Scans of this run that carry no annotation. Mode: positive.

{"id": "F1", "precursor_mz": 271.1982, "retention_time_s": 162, "mz": [105.072, 110.071, 111.088, 112.114, 119.075, 122.097, 123.099, 130.065, 135.094, 137.107, 138.114, 139.086, 139.127, 140.111, 140.141, 153.139, 158.122, 172.112, 186.116, 187.122, 188.128, 197.104, 198.113, 200.120, 211.093, 211.142, 213.139, 224.116, 225.126, 225.196, 238.137, 239.142, 254.165, 255.174, 258.186, 271.195], "RelativeIntensity": [11, 13, 12, 15, 10, 21, 10, 11, 15, 11, 16, 16, 26, 24, 39, 9, 13, 18, 9, 100, 38, 9, 10, 18, 9, 26, 27, 23, 17, 12, 35, 82, 57, 9, 11, 20]}

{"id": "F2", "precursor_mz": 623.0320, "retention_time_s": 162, "mz": [125.991, 204.975, 247.930, 269.936, 287.949, 289.941, 290.928, 291.940, 309.952, 311.946, 329.959, 331.954, 333.948, 349.962, 351.959, 353.955, 373.961, 393.970, 395.966, 411.980, 413.975, 415.973, 455.989, 457.986, 475.993, 477.990, 478.988, 540.005, 541.010, 558.018, 559.020, 623.033], "RelativeIntensity": [4, 3, 4, 4, 3, 8, 4, 4, 4, 4, 4, 12, 4, 3, 11, 5, 3, 23, 5, 4, 13, 15, 20, 5, 24, 38, 6, 100, 13, 34, 4, 88]}

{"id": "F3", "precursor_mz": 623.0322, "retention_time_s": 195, "mz": [269.938, 274.931, 287.946, 289.943, 290.926, 291.940, 292.923, 309.951, 311.945, 329.957, 331.952, 333.950, 349.966, 351.959, 353.955, 373.963, 391.975, 393.971, 395.965, 411.981, 413.976, 415.971, 455.987, 457.983, 475.993, 476.993, 477.990, 478.984, 540.006, 541.008, 558.017, 559.017, 623.032], "RelativeIntensity": [6, 4, 6, 7, 4, 4, 3, 3, 4, 5, 12, 4, 4, 10, 5, 5, 4, 26, 4, 4, 14, 15, 22, 6, 24, 4, 43, 5, 100, 12, 34, 4, 88]}

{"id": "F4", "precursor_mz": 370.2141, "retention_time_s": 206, "mz": [103.052, 129.097, 137.111, 149.116, 166.067, 168.067, 175.095, 180.108, 181.136, 194.120, 206.192, 209.101, 229.154, 236.132, 236.199, 240.146, 241.182, 245.130, 248.201, 251.164, 254.210, 269.169, 271.220, 272.220, 277.116, 277.188, 278.182, 283.146, 287.146, 293.251, 309.207, 311.271, 353.208, 355.263, 368.202, 370.210], "RelativeIntensity": [6, 10, 11, 9, 7, 6, 6, 7, 6, 23, 20, 10, 6, 6, 36, 6, 6, 8, 11, 8, 30, 15, 6, 8, 6, 7, 6, 10, 6, 8, 6, 6, 10, 19, 27, 100]}

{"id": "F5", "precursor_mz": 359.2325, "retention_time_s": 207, "mz": [96.083, 116.069, 124.111, 130.067, 135.115, 137.106, 139.124, 166.161, 183.149, 188.147, 190.124, 197.126, 198.119, 208.125, 210.164, 230.051, 236.185, 237.144, 259.110, 275.177, 283.151, 287.150, 293.688, 294.191, 294.689, 295.186, 300.135, 302.704, 317.190, 321.263, 322.234, 342.230, 343.148, 350.227, 351.235, 359.233], "RelativeIntensity": [6, 4, 4, 3, 6, 5, 4, 6, 4, 3, 3, 5, 4, 5, 4, 5, 4, 6, 3, 4, 4, 4, 11, 5, 5, 4, 5, 3, 3, 5, 4, 4, 6, 9, 4, 100]}

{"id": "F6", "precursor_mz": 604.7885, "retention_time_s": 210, "mz": [115.077, 129.106, 138.112, 138.125, 153.099, 159.092, 188.077, 199.182, 205.096, 211.143, 212.104, 215.095, 215.132, 217.105, 224.124, 228.139, 229.152, 243.121, 255.137, 280.152, 283.145, 302.149, 303.148, 305.138, 308.183, 324.198, 354.174, 380.151, 383.129, 391.241, 415.236, 440.224, 442.326, 456.041, 512.211, 602.253], "RelativeIntensity": [4, 6, 5, 5, 4, 6, 7, 7, 17, 7, 5, 5, 4, 6, 4, 5, 5, 5, 5, 4, 4, 100, 15, 9, 4, 5, 4, 6, 4, 4, 5, 6, 5, 5, 19, 4]}

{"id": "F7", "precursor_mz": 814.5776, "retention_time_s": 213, "mz": [793.600, 814.578], "RelativeIntensity": [1, 100]}

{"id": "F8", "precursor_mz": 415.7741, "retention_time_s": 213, "mz": [96.079, 101.060, 110.101, 114.093, 148.089, 154.121, 204.154, 208.089, 210.161, 213.100, 228.159, 239.152, 241.171, 246.097, 248.147, 253.186, 289.198, 293.677, 301.196, 303.113, 303.146, 311.240, 343.198, 350.234, 350.729, 367.257, 371.209, 372.169, 378.196, 379.205, 396.291, 406.762, 413.213, 414.219, 414.249, 415.773], "RelativeIntensity": [17, 7, 7, 12, 6, 7, 6, 8, 6, 7, 8, 8, 7, 6, 6, 7, 6, 10, 6, 6, 8, 6, 8, 9, 10, 7, 6, 6, 6, 9, 8, 12, 6, 11, 10, 100]}

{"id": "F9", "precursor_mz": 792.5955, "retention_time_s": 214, "mz": [114.088, 125.103, 170.134, 172.977, 185.095, 209.164, 228.169, 284.069, 302.190, 321.276, 322.244, 323.223, 323.249, 324.256, 328.174, 339.292, 340.257, 341.235, 398.206, 423.961, 435.328, 449.849, 453.352, 472.357, 539.136, 549.396, 549.433, 566.443, 602.013, 661.500, 662.511, 679.519, 774.589, 775.600, 776.570, 792.599], "RelativeIntensity": [4, 3, 3, 4, 4, 6, 5, 3, 3, 3, 14, 3, 3, 3, 3, 3, 5, 8, 3, 3, 11, 3, 3, 4, 3, 5, 3, 3, 3, 11, 4, 7, 32, 12, 5, 100]}

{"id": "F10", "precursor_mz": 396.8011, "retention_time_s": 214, "mz": [96.083, 105.069, 113.110, 114.092, 115.095, 115.961, 137.113, 139.123, 190.133, 191.120, 195.087, 206.168, 208.183, 209.113, 209.165, 210.163, 226.190, 227.175, 228.123, 228.161, 229.162, 236.104, 237.121, 239.153, 241.165, 245.181, 251.104, 257.165, 264.172, 285.155, 322.247, 323.246, 339.276, 340.252, 341.245, 354.214], "RelativeIntensity": [3, 3, 7, 100, 12, 3, 3, 4, 9, 3, 4, 3, 5, 4, 38, 3, 29, 11, 3, 31, 5, 4, 3, 4, 3, 3, 3, 3, 3, 3, 23, 5, 8, 11, 13, 12]}

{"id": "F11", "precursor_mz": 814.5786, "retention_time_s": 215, "mz": [122.095, 136.075, 177.099, 190.124, 213.083, 217.081, 227.150, 229.149, 230.108, 233.064, 235.182, 241.073, 245.121, 251.126, 272.095, 276.133, 287.119, 318.990, 321.090, 354.144, 368.984, 378.065, 398.150, 420.238, 423.140, 504.264, 510.293, 546.253, 552.069, 557.883, 582.312, 613.073, 665.762, 759.010, 793.590, 814.577], "RelativeIntensity": [1, 1, 1, 1, 1, 1, 1, 1, 1, 1, 1, 1, 1, 1, 1, 1, 1, 1, 1, 1, 1, 1, 1, 1, 1, 1, 1, 1, 1, 1, 1, 2, 1, 1, 1, 100]}

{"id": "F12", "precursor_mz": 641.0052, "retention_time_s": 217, "mz": [138.118, 139.124, 155.088, 189.128, 200.996, 208.132, 213.121, 220.033, 229.142, 239.070, 242.147, 245.140, 259.144, 264.134, 269.214, 270.117, 289.981, 342.202, 356.124, 373.185, 395.174, 396.230, 422.214, 443.214, 448.035, 450.223, 461.305, 498.275, 540.007, 546.246, 562.002, 582.007, 602.024, 603.005, 622.036, 637.974], "RelativeIntensity": [12, 10, 7, 8, 7, 6, 11, 5, 8, 6, 5, 8, 8, 9, 6, 5, 6, 6, 6, 6, 5, 5, 6, 6, 6, 6, 6, 6, 9, 6, 7, 9, 100, 18, 7, 9]}

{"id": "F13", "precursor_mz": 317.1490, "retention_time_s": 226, "mz": [122.084, 137.108, 138.111, 139.086, 181.096, 209.093, 210.094], "RelativeIntensity": [5, 100, 11, 4, 3, 41, 3]}

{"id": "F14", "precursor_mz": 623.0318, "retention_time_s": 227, "mz": [125.993, 287.949, 289.943, 290.928, 291.939, 311.947, 329.956, 331.953, 333.948, 351.960, 352.946, 353.953, 373.963, 393.969, 395.967, 413.976, 415.971, 455.987, 457.983, 475.993, 477.990, 478.988, 540.006, 541.010, 558.017, 559.019, 623.032], "RelativeIntensity": [3, 4, 7, 4, 5, 4, 4, 12, 5, 9, 4, 5, 5, 21, 5, 15, 14, 20, 6, 25, 44, 5, 100, 13, 33, 4, 98]}

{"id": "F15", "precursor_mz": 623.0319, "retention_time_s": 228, "mz": [125.993, 269.936, 287.947, 289.944, 290.927, 291.940, 311.947, 329.958, 331.952, 333.947, 351.959, 353.957, 373.965, 393.969, 395.968, 413.975, 415.972, 455.987, 457.981, 475.993, 477.989, 478.986, 540.006, 541.010, 558.016, 559.020, 623.031], "RelativeIntensity": [5, 4, 4, 8, 5, 4, 4, 4, 12, 4, 10, 5, 5, 24, 5, 16, 15, 20, 7, 23, 36, 4, 100, 12, 35, 4, 88]}

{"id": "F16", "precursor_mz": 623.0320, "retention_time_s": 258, "mz": [269.936, 287.946, 289.942, 290.927, 291.941, 329.955, 331.954, 333.948, 351.959, 353.954, 373.964, 393.970, 395.966, 411.979, 413.975, 415.971, 455.987, 457.981, 475.992, 477.989, 478.988, 540.006, 541.006, 558.017, 559.019, 623.032], "RelativeIntensity": [4, 5, 4, 4, 4, 5, 14, 4, 8, 5, 6, 23, 5, 4, 15, 16, 22, 7, 26, 40, 5, 100, 13, 34, 4, 97]}

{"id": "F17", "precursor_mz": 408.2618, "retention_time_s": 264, "mz": [98.062, 112.100, 120.071, 137.110, 138.078, 138.116, 139.122, 142.048, 151.127, 159.109, 162.125, 172.112, 176.935, 188.128, 192.098, 196.191, 212.986, 217.123, 237.124, 244.989, 245.083, 258.066, 266.125, 270.150, 271.154, 282.138, 320.164, 321.182, 322.178, 323.174, 324.193, 330.197, 340.060, 346.236, 350.174, 358.202], "RelativeIntensity": [6, 5, 6, 11, 5, 39, 5, 7, 6, 8, 5, 9, 6, 12, 5, 9, 5, 6, 6, 5, 8, 5, 5, 100, 16, 5, 22, 13, 17, 7, 9, 9, 6, 9, 5, 5]}

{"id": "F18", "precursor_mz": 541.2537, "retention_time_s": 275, "mz": [107.051, 120.069, 136.074, 184.205, 215.084, 330.678, 334.070, 378.104, 405.196, 415.704, 421.707, 435.236, 435.659, 460.240, 463.237, 475.220, 485.742, 510.737, 513.253, 514.739, 517.733, 518.259, 519.239, 523.242, 523.746, 524.234, 524.737, 526.253, 526.753, 527.254, 527.771, 532.247, 532.742, 533.241, 533.747, 541.254], "RelativeIntensity": [3, 3, 5, 4, 3, 2, 2, 3, 3, 4, 2, 3, 3, 2, 2, 2, 3, 3, 3, 3, 4, 2, 4, 5, 8, 8, 4, 5, 4, 4, 2, 14, 25, 16, 4, 100]}

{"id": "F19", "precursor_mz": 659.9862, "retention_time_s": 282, "mz": [120.067, 133.061, 159.089, 179.144, 195.992, 213.039, 253.024, 285.059, 292.215, 303.067, 305.123, 355.192, 378.258, 396.269, 397.189, 398.881, 422.947, 434.233, 457.256, 468.088, 539.208, 539.263, 540.295, 552.629, 557.274, 596.343, 597.334, 602.025, 640.334, 642.366, 658.342], "RelativeIntensity": [5, 6, 6, 5, 7, 6, 5, 5, 6, 12, 5, 5, 11, 7, 6, 5, 5, 6, 5, 5, 5, 7, 6, 5, 7, 13, 12, 12, 11, 5, 100]}

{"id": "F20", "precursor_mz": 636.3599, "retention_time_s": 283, "mz": [97.105, 102.054, 106.051, 107.051, 120.065, 127.039, 130.111, 145.051, 167.141, 170.946, 222.153, 237.202, 251.241, 285.163, 310.288, 326.263, 338.267, 354.195, 356.214, 356.275, 357.277, 358.284, 378.103, 410.251, 433.685, 501.319, 521.095, 552.724, 591.216], "RelativeIntensity": [5, 18, 29, 4, 100, 4, 5, 9, 5, 5, 4, 5, 6, 4, 5, 4, 23, 4, 6, 76, 14, 4, 5, 4, 4, 4, 4, 4, 4]}

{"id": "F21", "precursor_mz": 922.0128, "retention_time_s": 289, "mz": [133.988, 213.125, 225.048, 226.105, 343.170, 348.786, 433.288, 454.849, 512.212, 544.268, 559.720, 567.733, 622.021, 626.282, 643.997, 655.205, 683.198, 727.313, 742.426, 790.007, 888.390, 922.014], "RelativeIntensity": [3, 4, 3, 3, 4, 3, 4, 4, 4, 3, 4, 4, 4, 3, 4, 4, 3, 3, 3, 4, 3, 100]}

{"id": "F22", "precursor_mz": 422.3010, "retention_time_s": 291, "mz": [120.068, 164.133, 275.246, 303.241, 304.247, 321.250, 322.255, 360.297, 378.273, 404.285, 422.298], "RelativeIntensity": [6, 3, 8, 100, 26, 13, 3, 10, 3, 4, 23]}

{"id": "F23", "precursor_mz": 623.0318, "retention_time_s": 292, "mz": [125.992, 204.973, 269.937, 289.942, 290.925, 291.940, 292.922, 309.952, 329.960, 331.952, 333.946, 351.957, 353.957, 373.962, 391.973, 393.970, 395.966, 413.976, 415.972, 416.961, 455.987, 457.980, 475.994, 477.988, 478.985, 540.005, 541.009, 558.016, 559.015, 623.032], "RelativeIntensity": [4, 4, 4, 7, 4, 5, 3, 4, 4, 13, 5, 11, 4, 4, 5, 25, 4, 17, 14, 4, 22, 5, 26, 42, 7, 100, 12, 36, 3, 97]}

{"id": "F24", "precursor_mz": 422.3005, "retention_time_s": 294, "mz": [95.088, 120.064, 135.090, 149.111, 151.125, 164.082, 168.104, 190.150, 209.152, 237.103, 242.153, 249.141, 251.140, 259.134, 259.161, 260.106, 275.243, 275.935, 276.253, 286.215, 296.963, 302.257, 303.243, 304.182, 304.248, 309.964, 313.207, 317.236, 321.250, 322.260, 325.180, 331.210, 349.955, 360.296, 404.288, 422.301], "RelativeIntensity": [2, 7, 2, 2, 5, 3, 2, 2, 3, 2, 2, 2, 2, 2, 2, 2, 10, 2, 3, 2, 2, 5, 100, 3, 21, 3, 3, 2, 17, 4, 2, 2, 2, 11, 5, 18]}

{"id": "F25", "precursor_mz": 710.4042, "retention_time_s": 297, "mz": [102.056, 115.084, 187.148, 198.117, 201.121, 215.139, 226.118, 226.212, 227.113, 230.106, 233.147, 237.126, 244.131, 260.137, 265.120, 310.152, 327.170, 335.212, 343.197, 356.239, 357.253, 361.215, 394.147, 409.157, 440.252, 441.235, 458.260, 459.253, 493.224, 569.383, 607.311, 608.314, 622.020, 622.077, 633.391, 686.373], "RelativeIntensity": [9, 26, 9, 8, 11, 6, 100, 11, 9, 7, 44, 8, 9, 7, 13, 10, 27, 6, 7, 13, 6, 8, 9, 17, 13, 29, 70, 20, 15, 6, 20, 8, 9, 9, 10, 6]}

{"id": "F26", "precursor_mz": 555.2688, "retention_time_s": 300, "mz": [127.068, 226.080, 268.113, 271.081, 281.092, 286.247, 287.068, 296.275, 306.245, 313.165, 351.180, 352.202, 360.800, 378.109, 379.192, 385.691, 389.198, 412.220, 420.207, 430.222, 455.733, 464.252, 474.736, 481.263, 489.230, 489.266, 518.257, 524.759, 537.749, 538.218, 538.752, 541.759, 546.267, 546.756, 547.252, 555.269], "RelativeIntensity": [4, 5, 5, 5, 6, 4, 6, 5, 4, 5, 4, 4, 5, 7, 5, 5, 5, 5, 5, 4, 6, 5, 6, 8, 4, 5, 5, 8, 6, 4, 6, 4, 11, 13, 8, 100]}

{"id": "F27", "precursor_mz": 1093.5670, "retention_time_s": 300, "mz": [126.130, 255.111, 316.058, 447.295, 534.276, 554.308, 555.277, 555.761, 555.797, 555.977, 573.217, 617.198, 652.934, 698.264, 783.768, 816.580, 881.239, 893.066, 924.499, 947.531, 1093.571], "RelativeIntensity": [8, 5, 5, 5, 5, 6, 14, 6, 5, 5, 5, 5, 5, 5, 7, 7, 5, 7, 5, 5, 100]}

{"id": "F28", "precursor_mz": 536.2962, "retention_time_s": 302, "mz": [119.052, 121.099, 135.112, 136.077, 137.082, 165.109, 167.074, 205.090, 208.103, 209.096, 212.104, 212.213, 212.237, 226.075, 237.224, 243.109, 250.121, 253.267, 261.082, 264.077, 271.145, 278.114, 281.117, 282.137, 295.136, 299.133, 323.265, 338.296, 341.269, 371.132, 392.148, 406.170, 438.294, 469.147, 486.164, 488.378], "RelativeIntensity": [8, 9, 7, 100, 12, 8, 6, 17, 7, 12, 20, 7, 62, 9, 16, 7, 25, 7, 7, 13, 8, 19, 8, 6, 6, 15, 9, 6, 12, 7, 9, 7, 7, 7, 8, 6]}

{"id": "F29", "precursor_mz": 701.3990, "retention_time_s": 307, "mz": [101.075, 102.057, 115.088, 157.063, 169.134, 187.144, 198.124, 201.123, 209.189, 213.087, 226.119, 226.218, 227.119, 227.217, 231.098, 244.129, 299.172, 309.157, 310.157, 327.168, 328.247, 329.253, 330.166, 338.233, 350.206, 356.241, 357.247, 470.320, 523.780, 524.282, 558.293, 575.318, 607.297, 608.323, 644.009, 701.403], "RelativeIntensity": [5, 14, 45, 4, 10, 10, 23, 5, 7, 5, 100, 20, 8, 5, 18, 4, 5, 15, 4, 12, 25, 8, 5, 8, 5, 44, 5, 10, 11, 8, 8, 7, 6, 5, 12, 13]}

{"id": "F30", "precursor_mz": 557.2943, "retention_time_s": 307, "mz": [136.076, 139.100, 149.056, 149.116, 170.063, 179.068, 183.147, 185.056, 215.137, 223.151, 241.113, 243.032, 260.215, 261.145, 267.049, 285.059, 286.053, 287.074, 290.066, 295.163, 296.230, 303.069, 312.201, 313.139, 337.180, 339.279, 389.219, 452.284, 457.270, 463.196, 464.199, 540.327, 557.294], "RelativeIntensity": [5, 4, 4, 5, 5, 7, 7, 4, 4, 4, 5, 4, 4, 4, 4, 13, 4, 4, 4, 4, 4, 19, 5, 5, 5, 4, 4, 4, 9, 5, 4, 4, 100]}

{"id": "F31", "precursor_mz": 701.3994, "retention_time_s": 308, "mz": [102.057, 115.087, 169.135, 187.145, 197.125, 198.124, 203.101, 209.192, 226.118, 226.216, 227.119, 227.222, 229.118, 231.096, 244.126, 244.225, 309.156, 310.237, 327.167, 328.249, 330.166, 338.232, 356.243, 357.247, 440.247, 461.238, 470.321, 523.782, 558.296, 559.294, 575.323, 589.306, 607.307, 631.311, 644.011, 701.402], "RelativeIntensity": [33, 45, 7, 14, 4, 27, 9, 9, 100, 37, 12, 6, 7, 24, 8, 5, 16, 5, 28, 33, 6, 9, 48, 12, 5, 7, 10, 7, 16, 7, 10, 5, 7, 5, 10, 9]}

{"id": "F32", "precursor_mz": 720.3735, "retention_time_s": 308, "mz": [102.057, 115.089, 132.104, 136.076, 184.108, 185.087, 198.127, 201.131, 215.139, 226.091, 226.119, 227.124, 230.118, 233.152, 309.158, 327.167, 330.165, 331.167, 342.262, 343.196, 345.187, 361.206, 370.252, 394.168, 441.231, 442.236, 444.235, 458.262, 459.265, 484.345, 542.757, 607.312, 608.315, 687.303, 711.865, 720.372], "RelativeIntensity": [11, 33, 18, 7, 6, 6, 20, 13, 7, 9, 100, 16, 9, 34, 8, 12, 7, 8, 9, 8, 7, 16, 12, 10, 18, 7, 6, 55, 12, 7, 6, 17, 11, 7, 11, 63]}

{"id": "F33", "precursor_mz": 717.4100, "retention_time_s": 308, "mz": [102.059, 115.088, 188.111, 198.125, 212.101, 212.139, 215.138, 224.103, 226.120, 227.115, 233.149, 240.240, 285.170, 299.169, 324.252, 325.191, 325.668, 327.164, 342.260, 343.201, 370.251, 371.182, 376.160, 394.164, 440.256, 441.229, 458.261, 459.262, 460.261, 488.249, 494.231, 542.752, 579.322, 607.308, 608.316, 698.873], "RelativeIntensity": [17, 51, 8, 24, 17, 9, 10, 16, 100, 10, 41, 9, 8, 10, 9, 11, 8, 18, 12, 14, 23, 8, 14, 24, 12, 11, 86, 24, 9, 10, 8, 20, 9, 29, 10, 8]}

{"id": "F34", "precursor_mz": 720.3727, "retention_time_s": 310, "mz": [102.051, 115.088, 198.120, 224.099, 226.120, 226.218, 231.107, 233.154, 242.139, 260.138, 288.120, 326.268, 327.172, 343.197, 394.150, 398.123, 441.231, 458.256, 459.269, 463.689, 469.330, 485.729, 503.215, 520.744, 521.238, 542.768, 558.262, 571.307, 607.303, 640.836, 689.346, 691.308, 698.805, 698.858, 706.874, 720.370], "RelativeIntensity": [15, 14, 5, 10, 26, 6, 6, 6, 7, 6, 5, 5, 9, 8, 6, 5, 6, 28, 5, 7, 5, 7, 5, 5, 12, 12, 5, 5, 8, 5, 5, 7, 5, 9, 7, 100]}

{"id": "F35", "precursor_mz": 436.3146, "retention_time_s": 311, "mz": [120.065, 123.085, 124.101, 151.085, 152.121, 163.114, 188.855, 192.137, 199.060, 202.109, 224.917, 229.083, 289.259, 316.285, 317.214, 317.258, 318.262, 319.265, 321.231, 324.832, 335.275, 336.270, 353.108, 356.306, 370.224, 374.316, 375.325, 376.329, 377.178, 390.230, 392.289, 399.091, 418.310, 419.316, 436.314], "RelativeIntensity": [5, 4, 3, 5, 3, 5, 3, 3, 3, 3, 3, 3, 5, 3, 5, 100, 31, 3, 3, 3, 12, 4, 3, 3, 4, 14, 3, 3, 3, 3, 4, 3, 7, 3, 17]}

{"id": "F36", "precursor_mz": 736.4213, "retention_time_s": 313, "mz": [102.057, 112.043, 115.089, 139.070, 140.103, 142.052, 146.062, 169.132, 185.094, 185.128, 187.141, 198.122, 202.117, 226.119, 226.221, 227.119, 228.123, 230.113, 244.231, 293.058, 309.159, 327.164, 328.172, 329.243, 356.238, 357.253, 395.194, 473.884, 477.184, 540.363, 572.830, 596.263, 650.969, 727.915, 728.930, 736.425], "RelativeIntensity": [4, 5, 15, 4, 5, 4, 4, 5, 8, 49, 5, 25, 5, 100, 8, 10, 7, 4, 7, 4, 30, 17, 4, 4, 7, 4, 4, 4, 4, 9, 5, 4, 4, 8, 5, 14]}

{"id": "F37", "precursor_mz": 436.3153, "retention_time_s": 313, "mz": [97.996, 98.968, 120.065, 139.087, 139.107, 150.111, 164.994, 177.141, 179.119, 190.147, 192.064, 208.117, 208.963, 210.958, 214.976, 218.181, 229.127, 257.032, 289.270, 316.276, 317.166, 317.208, 317.256, 318.261, 332.251, 335.277, 337.125, 356.308, 359.051, 374.317, 393.294, 400.298, 418.303, 434.241, 436.311], "RelativeIntensity": [4, 3, 4, 3, 3, 3, 2, 3, 3, 4, 3, 3, 3, 3, 3, 3, 4, 3, 6, 3, 3, 4, 100, 31, 3, 10, 3, 3, 3, 8, 5, 3, 4, 3, 18]}

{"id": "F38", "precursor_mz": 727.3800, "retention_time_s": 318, "mz": [102.055, 115.090, 132.102, 187.141, 198.125, 215.141, 226.118, 227.123, 233.151, 247.107, 309.151, 327.166, 343.191, 345.169, 376.147, 384.275, 394.162, 440.252, 441.234, 458.258, 459.266, 460.258, 464.216, 520.735, 521.246, 542.755, 543.250, 607.308, 608.321, 696.370, 705.369, 705.872, 713.394, 718.376, 718.879, 727.381], "RelativeIntensity": [4, 15, 9, 4, 6, 6, 47, 4, 20, 4, 4, 15, 6, 4, 6, 5, 4, 4, 11, 41, 12, 5, 5, 6, 7, 11, 4, 9, 4, 4, 16, 14, 5, 7, 7, 100]}

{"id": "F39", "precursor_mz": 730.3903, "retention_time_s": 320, "mz": [102.056, 116.096, 198.118, 226.121, 231.066, 240.232, 268.135, 327.147, 356.667, 392.233, 433.157, 485.716, 486.219, 491.207, 508.745, 520.756, 521.759, 534.221, 543.746, 597.767, 629.396, 670.839, 687.343, 695.246, 704.385, 705.373, 705.871, 713.892, 718.375, 718.863, 727.266, 727.387, 727.883, 728.215, 728.382, 728.881], "RelativeIntensity": [14, 7, 9, 13, 8, 18, 6, 6, 7, 9, 10, 14, 7, 7, 7, 9, 7, 7, 9, 7, 12, 8, 8, 7, 7, 12, 18, 9, 15, 10, 8, 100, 85, 7, 69, 19]}

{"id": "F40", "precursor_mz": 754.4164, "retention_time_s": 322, "mz": [96.085, 102.058, 103.061, 130.049, 140.101, 144.065, 149.135, 185.127, 188.106, 195.110, 198.115, 199.115, 209.042, 215.096, 226.114, 227.122, 240.230, 282.146, 327.165, 341.153, 342.261, 343.267, 352.256, 370.256, 437.190, 438.197, 439.198, 462.719, 496.013, 526.257, 569.801, 570.281, 622.023, 648.340, 711.912, 754.419], "RelativeIntensity": [7, 13, 6, 7, 13, 8, 7, 100, 7, 6, 9, 7, 7, 6, 41, 7, 21, 6, 10, 7, 11, 15, 7, 16, 90, 26, 9, 6, 6, 9, 8, 9, 7, 6, 8, 46]}

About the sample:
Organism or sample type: Bacillus subtilis
Mass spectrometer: maXis
Strain: EA-CB0015
Genotype: morphotype S
Study: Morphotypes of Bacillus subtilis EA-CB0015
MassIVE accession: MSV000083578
